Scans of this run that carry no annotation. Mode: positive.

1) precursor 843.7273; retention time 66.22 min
strong (>30%): 184.035 825.868
medium (5-30%): 658.720
weak (<5%): 783.880 824.938

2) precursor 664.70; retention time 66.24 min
strong (>30%): 552.331 608.394 496.269 309.278
medium (5-30%): 551.327 337.310 495.265 646.644 607.388
weak (<5%): 647.543 281.248 123.117 440.210 109.101

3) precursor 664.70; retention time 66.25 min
strong (>30%): 608.422 646.695
medium (5-30%): 607.530 552.347 647.658 309.282 337.322
weak (<5%): 629.598 551.312 609.294

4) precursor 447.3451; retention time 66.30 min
strong (>30%): 289.116 141.126 307.194
medium (5-30%): 99.116 149.053

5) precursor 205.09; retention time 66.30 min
strong (>30%): 149.132 130.904 97.129

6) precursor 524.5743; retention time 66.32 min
strong (>30%): 507.580 506.669
medium (5-30%): 268.336 370.438 300.349 505.692 356.384
weak (<5%): 272.329

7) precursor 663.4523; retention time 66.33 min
strong (>30%): 607.457
medium (5-30%): 551.392 645.757
weak (<5%): 644.809 608.116

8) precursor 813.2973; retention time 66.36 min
strong (>30%): 673.757 184.081 629.647 795.846
medium (5-30%): 475.415 474.418 796.876 476.387 672.893 755.843
weak (<5%): 502.578 503.553 392.354 339.376

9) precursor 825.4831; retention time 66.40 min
strong (>30%): 184.073 713.431 769.493
medium (5-30%): 587.290 643.353 185.077 657.370
weak (<5%): 125.000

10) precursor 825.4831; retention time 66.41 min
strong (>30%): 808.335 451.457 769.507
medium (5-30%): 807.056 699.405
weak (<5%): 184.053 713.424 767.782 765.686

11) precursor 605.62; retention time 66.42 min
strong (>30%): 109.101 123.117 95.085 149.132 97.101 111.116 137.132
medium (5-30%): 121.101 135.116 125.096 107.085 165.164 191.179 587.610

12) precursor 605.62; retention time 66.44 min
strong (>30%): 587.668
medium (5-30%): 569.665 586.683 265.314 547.629 191.180 549.574
weak (<5%): 492.539 529.577 149.123 338.364 521.571 588.674 531.504

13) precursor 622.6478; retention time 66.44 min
strong (>30%): 622.648
medium (5-30%): 323.330 267.268 604.640
weak (<5%): 310.310 324.334 593.641 300.326 296.330 338.342 352.393 356.387 366.373 268.271

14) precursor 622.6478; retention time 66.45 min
strong (>30%): 323.372 604.700 267.285 310.340
medium (5-30%): 338.388 356.409 605.649 593.694 300.349 328.343 352.393
weak (<5%): 603.691 594.706 587.667

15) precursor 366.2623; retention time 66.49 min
strong (>30%): 349.313 348.369 310.211 324.352 322.388
medium (5-30%): 307.369 293.312 347.763 267.245 198.247 309.147 320.191 109.099 254.219

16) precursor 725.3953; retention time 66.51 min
strong (>30%): 351.321 707.748 708.455 340.042
medium (5-30%): 669.572 706.723 364.268 333.335 365.245 668.645 667.680 361.306 362.345 248.153

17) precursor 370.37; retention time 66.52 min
strong (>30%): 314.381 352.425 300.343
weak (<5%): 353.403 315.057 282.250

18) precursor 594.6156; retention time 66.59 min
strong (>30%): 295.299 267.266 577.635 323.332 576.767 239.249
medium (5-30%): 328.400 300.328 559.617 356.416 422.461 576.044 272.273
weak (<5%): 480.578

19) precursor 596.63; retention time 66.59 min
strong (>30%): 596.631
medium (5-30%): 550.591 324.361 296.329 578.623 268.298
weak (<5%): 268.272 240.241 536.576 267.268 352.394 295.299 297.305 269.275

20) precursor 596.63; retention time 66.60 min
strong (>30%): 579.609 201.104 578.698 561.584
medium (5-30%): 296.313 324.364 173.087 268.282 550.683 521.645 543.589 536.572 297.295 267.331

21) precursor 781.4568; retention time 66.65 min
strong (>30%): 407.376 389.382
medium (5-30%): 764.490 339.999 763.857
weak (<5%): 763.001 725.555 408.075

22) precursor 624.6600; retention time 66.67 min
strong (>30%): 300.357 324.378 323.398 267.328 606.724
medium (5-30%): 268.319 605.722 357.411 325.372
weak (<5%): 607.703 269.316 296.369

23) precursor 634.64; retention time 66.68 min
strong (>30%): 265.271 264.268
medium (5-30%): 266.282 283.282 282.279 368.388 253.272 252.268 592.638 616.636 284.284
weak (<5%): 606.653 95.085 254.274

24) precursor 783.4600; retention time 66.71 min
strong (>30%): 408.419 390.445 409.363
medium (5-30%): 389.466 340.029 765.584 391.422 766.470 764.911 341.028 342.033
weak (<5%): 781.844 763.943

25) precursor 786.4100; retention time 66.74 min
strong (>30%): 786.410
medium (5-30%): 184.050 474.345 768.784 392.345 767.825
weak (<5%): 409.409 395.448 448.504 699.742 725.770 645.688 408.461 726.873

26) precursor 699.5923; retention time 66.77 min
strong (>30%): 429.337 681.632 357.301
medium (5-30%): 375.303 269.293
weak (<5%): 429.944 447.328 385.331

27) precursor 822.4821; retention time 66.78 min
strong (>30%): 605.669 184.082 549.520 495.393 804.905 577.671 467.392 521.586
medium (5-30%): 805.817 633.681 681.820 804.008 787.813 551.810

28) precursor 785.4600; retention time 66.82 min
strong (>30%): 409.452 408.499 767.900 768.563
medium (5-30%): 390.481 407.493 766.941 342.028 184.093 393.411 392.451 727.958 725.786 341.031

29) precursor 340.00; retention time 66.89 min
strong (>30%): 340.004 130.991 276.042
medium (5-30%): 196.983 218.985 91.008 121.019 230.021 105.024
weak (<5%): 263.011 104.016 124.023 216.989 168.987

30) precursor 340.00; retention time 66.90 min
strong (>30%): 276.073 322.370
medium (5-30%): 263.121 104.075 218.998 323.264 196.986
weak (<5%): 266.259 168.973 247.295 283.227 225.049 131.031 280.131

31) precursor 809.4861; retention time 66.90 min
strong (>30%): 184.073
medium (5-30%): 185.077
weak (<5%): 753.588 363.171 375.171 697.533 124.999 95.085

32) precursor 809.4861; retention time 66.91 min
strong (>30%): 753.693 791.858 184.125 792.647 790.894 668.697
medium (5-30%): 419.339 667.694 475.306 752.833 363.142 697.772 773.908 524.648

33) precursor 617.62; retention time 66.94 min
strong (>30%): 617.623 123.117 109.101 137.132 113.059 151.148
medium (5-30%): 599.612 155.106 95.085 97.101 111.116 165.163 137.096 197.153

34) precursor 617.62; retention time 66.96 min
strong (>30%): 599.654
medium (5-30%): 309.253 323.265 351.334 365.295 407.338 477.439 561.526 393.397 337.350 533.527 281.240 435.416 449.412

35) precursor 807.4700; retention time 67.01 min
strong (>30%): 184.073 340.004
medium (5-30%): 185.077 371.046 186.077 373.043 372.049 95.085
weak (<5%): 109.101 433.440 695.510 97.101 124.999 121.101

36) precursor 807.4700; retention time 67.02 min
strong (>30%): 790.352
medium (5-30%): 371.019 184.058 339.982 788.984 433.481 751.674 622.210 372.019 608.220 664.262 636.310 678.374 692.372

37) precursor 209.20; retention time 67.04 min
strong (>30%): 149.037 191.021 167.030
medium (5-30%): 139.133
weak (<5%): 135.143 181.206 168.024

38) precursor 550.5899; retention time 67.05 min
strong (>30%): 550.590 284.294
weak (<5%): 300.326 298.310 312.325 296.331 532.583 294.315 256.263 270.278

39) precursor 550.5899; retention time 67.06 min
strong (>30%): 284.352
medium (5-30%): 532.617 300.340
weak (<5%): 312.352 533.622 256.273 296.370 294.360 531.554

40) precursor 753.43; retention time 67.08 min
strong (>30%): 379.362 735.743 696.585 361.401 736.544
medium (5-30%): 340.013 697.608 734.787 392.367 393.297 364.331
weak (<5%): 390.401 695.649 717.810

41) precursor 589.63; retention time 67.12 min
strong (>30%): 571.575
medium (5-30%): 151.138 553.555 572.584 268.288 193.191
weak (<5%): 179.180 531.597 137.104 165.169 505.569 551.666 487.484 435.396

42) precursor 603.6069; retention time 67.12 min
strong (>30%): 109.101 95.085 123.117 137.132 97.101 111.116 121.101 135.117
medium (5-30%): 265.252 165.163 149.132 183.138 125.132 585.596

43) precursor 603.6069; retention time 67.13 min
strong (>30%): 585.694
medium (5-30%): 265.292 567.646 337.333 584.809 519.580 379.347 477.572 463.515 365.376 421.497 547.698 323.337 435.509

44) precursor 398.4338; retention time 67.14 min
strong (>30%): 398.435 310.346 328.357
medium (5-30%): 311.354 338.377 312.362
weak (<5%): 354.408 296.330

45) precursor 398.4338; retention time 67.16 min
strong (>30%): 311.363 328.401
medium (5-30%): 312.377 380.463

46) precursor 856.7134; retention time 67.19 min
strong (>30%): 184.037
medium (5-30%): 715.719 838.933 837.974 599.579
weak (<5%): 600.552 592.531 820.922 671.673

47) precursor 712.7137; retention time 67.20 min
strong (>30%): 656.514 712.704
medium (5-30%): 694.705 695.682 412.357 611.694 413.360 655.572 629.700 467.416 600.452 677.665 523.457 654.666

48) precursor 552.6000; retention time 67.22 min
strong (>30%): 552.605
medium (5-30%): 296.331
weak (<5%): 314.305 300.326 534.598 533.585 272.295 296.295 297.334 282.315 268.300 295.319 535.597 294.315

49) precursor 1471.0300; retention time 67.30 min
strong (>30%): 1453.271 896.757 897.994 1411.522 1123.057 816.861 866.598 879.634 1462.417 1101.173 1440.250 1093.111 575.673 628.467

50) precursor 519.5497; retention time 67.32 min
strong (>30%): 501.522
medium (5-30%): 379.373 435.444 165.148 463.563 123.113 365.356 351.383 151.167 393.393 502.488 407.434 137.147 337.294

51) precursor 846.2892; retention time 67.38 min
strong (>30%): 184.073 221.084 225.043 149.045 281.050 239.094
medium (5-30%): 299.061 295.102 207.032 147.065 355.070 185.077 167.055 369.121

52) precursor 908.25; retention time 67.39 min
strong (>30%): 184.073
medium (5-30%): 221.084 355.069 149.045 341.017 359.028 281.051 357.067 225.042 356.070 299.061 343.015 185.077 285.009

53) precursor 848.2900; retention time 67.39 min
strong (>30%): 221.084 225.042 149.044 184.073 281.051 239.094
medium (5-30%): 299.061 207.032 222.084 223.080 147.065 226.043 227.039 283.048

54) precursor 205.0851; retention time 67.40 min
strong (>30%): 149.133 135.080 205.085 135.117

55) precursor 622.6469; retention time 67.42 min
strong (>30%): 622.648 604.638
medium (5-30%): 298.310 354.372 312.325 267.268 323.330
weak (<5%): 368.388 280.299 284.294 123.117 265.252 109.101 340.357

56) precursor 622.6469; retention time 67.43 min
strong (>30%): 587.597 604.709 605.640 298.329
medium (5-30%): 354.359 569.610 312.327 323.325 267.277
weak (<5%): 368.399 167.129 548.655 603.764 340.420

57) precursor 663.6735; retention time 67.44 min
strong (>30%): 495.264 551.328
medium (5-30%): 607.391 439.202
weak (<5%): 123.116 109.101

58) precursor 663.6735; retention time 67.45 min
strong (>30%): 607.445
medium (5-30%): 645.752 551.378
weak (<5%): 646.761

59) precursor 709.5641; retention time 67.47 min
strong (>30%): 653.504 597.441
medium (5-30%): 541.379
weak (<5%): 482.455

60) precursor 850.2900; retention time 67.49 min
strong (>30%): 184.073 221.084
medium (5-30%): 223.080 149.044 225.043 222.084 227.039 239.094 283.048 226.043 281.051 147.065 301.058 207.033

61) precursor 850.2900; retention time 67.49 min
strong (>30%): 833.090 371.171 221.059 295.022 297.076 831.847 223.072 370.138 296.086 369.125 372.126 222.073 373.198
medium (5-30%): 576.638

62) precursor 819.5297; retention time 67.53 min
strong (>30%): 463.504 445.481
medium (5-30%): 322.009 802.629 801.954 184.162 634.758
weak (<5%): 800.926 678.863

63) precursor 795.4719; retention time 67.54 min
strong (>30%): 421.414 403.451
medium (5-30%): 777.822 778.543 340.008 654.741 776.874 739.706 184.063 653.585
weak (<5%): 738.746 493.530 422.187 495.441

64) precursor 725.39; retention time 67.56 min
strong (>30%): 351.376 707.765 708.463 669.666 706.810 364.302 254.021
medium (5-30%): 333.357 340.051 365.299 255.103 667.890 361.346 668.827

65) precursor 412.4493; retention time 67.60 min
strong (>30%): 300.325 412.450 282.315 284.331
medium (5-30%): 283.323
weak (<5%): 368.424 366.408

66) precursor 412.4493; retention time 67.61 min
strong (>30%): 300.355

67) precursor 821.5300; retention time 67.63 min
strong (>30%): 465.451 463.441 447.469 445.451 464.499 803.800 804.514 446.508
medium (5-30%): 802.857 321.962 324.007 765.752 322.994 184.118

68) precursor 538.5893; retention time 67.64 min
strong (>30%): 520.644 521.560
medium (5-30%): 296.356 300.345 272.308 519.937

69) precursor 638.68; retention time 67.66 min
strong (>30%): 620.692 621.709
medium (5-30%): 603.800 583.551 585.712 563.703 577.676 582.530 602.687 578.697 592.718
weak (<5%): 562.742 559.556 576.676

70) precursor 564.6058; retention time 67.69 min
strong (>30%): 546.717 547.659

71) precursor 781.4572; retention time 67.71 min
strong (>30%): 407.419 389.411
medium (5-30%): 763.893 764.561 339.979 725.741 762.727
weak (<5%): 392.369 724.856 746.818 746.030 405.776 393.451

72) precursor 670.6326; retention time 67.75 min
strong (>30%): 652.750 653.602 539.678 635.687 607.804
medium (5-30%): 614.620 525.625 341.155 651.881 369.424 612.682 400.458 538.693 295.276

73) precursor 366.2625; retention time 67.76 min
strong (>30%): 197.058 109.101 106.131
medium (5-30%): 339.042

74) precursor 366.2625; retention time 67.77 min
strong (>30%): 348.351 349.234 311.313
medium (5-30%): 309.095 308.376 324.306 339.241 320.337 240.870 123.052 226.188 347.682 307.373 340.165

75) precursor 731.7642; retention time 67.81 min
strong (>30%): 713.723 731.762
medium (5-30%): 695.769 311.292 714.731 312.350 671.841 685.597 184.009 673.747 675.656
weak (<5%): 687.795 657.658 179.218

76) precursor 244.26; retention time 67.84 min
strong (>30%): 227.262 185.138 185.956 135.018
medium (5-30%): 201.251 167.113 184.075 156.091 68.999 196.110 197.171 170.158 202.256 82.986

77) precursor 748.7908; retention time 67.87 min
strong (>30%): 731.754 730.779
medium (5-30%): 184.071 713.809 701.815 364.263 692.743 607.731 690.737
weak (<5%): 688.849 385.318 685.828 712.771 449.495

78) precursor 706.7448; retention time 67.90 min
strong (>30%): 184.073
medium (5-30%): 706.747
weak (<5%): 123.116 109.101 111.117 688.703 97.101 95.085 121.101 137.132 356.386 398.399

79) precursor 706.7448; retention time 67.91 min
strong (>30%): 688.792 689.783
medium (5-30%): 184.122 648.813 670.816 671.827
weak (<5%): 590.774 646.797 650.759 643.902 674.816 660.966 398.451 580.555

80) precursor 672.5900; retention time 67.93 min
strong (>30%): 284.315 420.299
medium (5-30%): 402.275 150.004 654.741
weak (<5%): 655.687 284.968

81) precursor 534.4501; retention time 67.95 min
strong (>30%): 516.604 266.275 504.660 265.299 264.309 506.672
medium (5-30%): 517.611 515.675 224.272

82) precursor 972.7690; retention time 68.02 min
strong (>30%): 467.409 439.415
medium (5-30%): 483.416 609.566 383.273 814.762 437.436 796.753 355.323 830.716 465.404 938.815 353.257 637.605

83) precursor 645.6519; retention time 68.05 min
strong (>30%): 627.707
medium (5-30%): 609.693 561.618 477.511 505.551 519.537 463.497 587.665 533.571 491.526 435.461 547.578 421.441 407.403

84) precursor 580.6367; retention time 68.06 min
strong (>30%): 562.669 300.327 328.351 563.629 272.284
medium (5-30%): 356.390 324.384 548.580 296.351 329.349 519.591 520.628 561.669 357.429

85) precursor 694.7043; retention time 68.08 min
strong (>30%): 676.773 631.735 677.721
medium (5-30%): 424.378 396.409 337.341 338.325 659.744 369.350 639.644 425.380 355.321 383.368 327.231

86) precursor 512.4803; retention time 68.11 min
strong (>30%): 300.362

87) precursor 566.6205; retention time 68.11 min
strong (>30%): 300.326 566.626 282.315
medium (5-30%): 267.268
weak (<5%): 548.569 328.357 298.311 310.346 272.295 356.389 326.341 536.575 97.101 296.331

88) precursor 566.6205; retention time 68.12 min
strong (>30%): 549.607 300.358 548.806 282.340
medium (5-30%): 267.280 326.368 547.943 298.339
weak (<5%): 310.378 328.395 356.418 153.122 139.131 536.607

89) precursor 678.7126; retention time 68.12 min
strong (>30%): 678.711
weak (<5%): 366.373 352.393 660.702 661.705 353.397 367.376 662.717

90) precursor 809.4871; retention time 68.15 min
strong (>30%): 435.475 417.468
medium (5-30%): 436.390 340.024 418.417 792.602
weak (<5%): 791.976 793.607 437.393

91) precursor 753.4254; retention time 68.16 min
strong (>30%): 641.504 697.564
medium (5-30%): 585.442
weak (<5%): 340.004 696.553 95.085 109.101 123.117

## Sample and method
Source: Homo sapiens
Instrument: LTQ Orbitrap Velos
Study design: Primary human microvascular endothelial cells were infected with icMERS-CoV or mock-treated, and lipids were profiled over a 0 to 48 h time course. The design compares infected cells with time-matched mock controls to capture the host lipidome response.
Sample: extract: MPLEx chloroform phase (lipids); material: primary human microvascular endothelial cells; treatment: mock infection; method: lipidomics, positive mode, HSS T3 column, LTQ Orbitrap Velos; time: 24 h
Data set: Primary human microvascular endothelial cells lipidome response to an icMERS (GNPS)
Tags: omics, lipidomics, MERS-CoV
Repository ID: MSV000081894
